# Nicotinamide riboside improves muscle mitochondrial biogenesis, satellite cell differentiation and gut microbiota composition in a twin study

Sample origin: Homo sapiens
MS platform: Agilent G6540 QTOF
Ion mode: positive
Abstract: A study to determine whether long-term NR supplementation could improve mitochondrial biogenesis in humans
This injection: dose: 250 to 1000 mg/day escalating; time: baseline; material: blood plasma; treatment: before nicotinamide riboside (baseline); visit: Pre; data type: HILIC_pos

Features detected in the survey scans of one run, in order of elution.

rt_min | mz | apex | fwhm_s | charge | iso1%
5.64 | 333.298 | 5.5e2 | 13 | - | -
5.64 | 628.499 | 3.8e2 | 18 | - | -
5.64 | 283.175 | 3.8e2 | 8 | - | -
5.65 | 158.964 | 1.2e3 | 5 | - | -
5.66 | 450.321 | 5.5e2 | 10 | - | -
5.67 | 199.130 | 1.7e3 | 6 | 2 | 16
5.67 | 413.266 | 1.5e3 | 4 | - | -
5.67 | 217.155 | 1.4e3 | 3 | - | -
5.67 | 144.063 | 1.4e3 | 4 | - | -
5.67 | 90.976 | 1.4e3 | 3 | - | -
5.67 | 362.927 | 1.3e3 | 2 | - | -
5.67 | 250.179 | 9.8e2 | 5 | - | -
5.67 | 173.079 | 7.6e2 | 8 | - | -
5.67 | 360.325 | 7.3e2 | 4 | - | -
5.67 | 685.433 | 6.1e2 | 5 | - | -
5.67 | 559.515 | 4.0e2 | 7 | - | -
5.68 | 614.483 | 9.2e2 | 23 | - | -
5.68 | 584.473 | 8.6e2 | 12 | - | -
5.68 | 237.170 | 7.6e2 | 19 | - | -
5.68 | 339.036 | 7.2e2 | 5 | - | -
5.68 | 435.321 | 5.4e2 | 8 | - | -
5.68 | 237.232 | 5.1e2 | 5 | - | -
5.69 | 145.985 | 6.6e2 | 7 | - | -
5.69 | 378.326 | 5.9e2 | 8 | - | -
5.69 | 133.983 | 5.9e2 | 5 | - | -
5.69 | 114.055 | 5.7e2 | 6 | - | -
5.69 | 127.051 | 5.5e2 | 4 | - | -
5.69 | 395.355 | 5.4e2 | 11 | - | -
5.69 | 160.098 | 5.3e2 | 12 | - | -
5.69 | 513.417 | 5.0e2 | 15 | - | -
5.69 | 80.947 | 4.6e2 | 8 | - | -
5.69 | 214.252 | 4.3e2 | 4 | - | -
5.69 | 117.064 | 4.0e2 | 6 | - | -
5.69 | 679.511 | 3.9e2 | 10 | - | -
5.70 | 239.149 | 7.8e2 | 20 | - | -
5.71 | 129.066 | 1.4e3 | 2 | - | -
5.71 | 784.528 | 7.6e2 | 5 | 1 | 62
5.71 | 190.119 | 7.3e2 | 4 | - | -
5.71 | 150.113 | 7.2e2 | 18 | - | -
5.71 | 124.039 | 5.2e2 | 2 | - | -
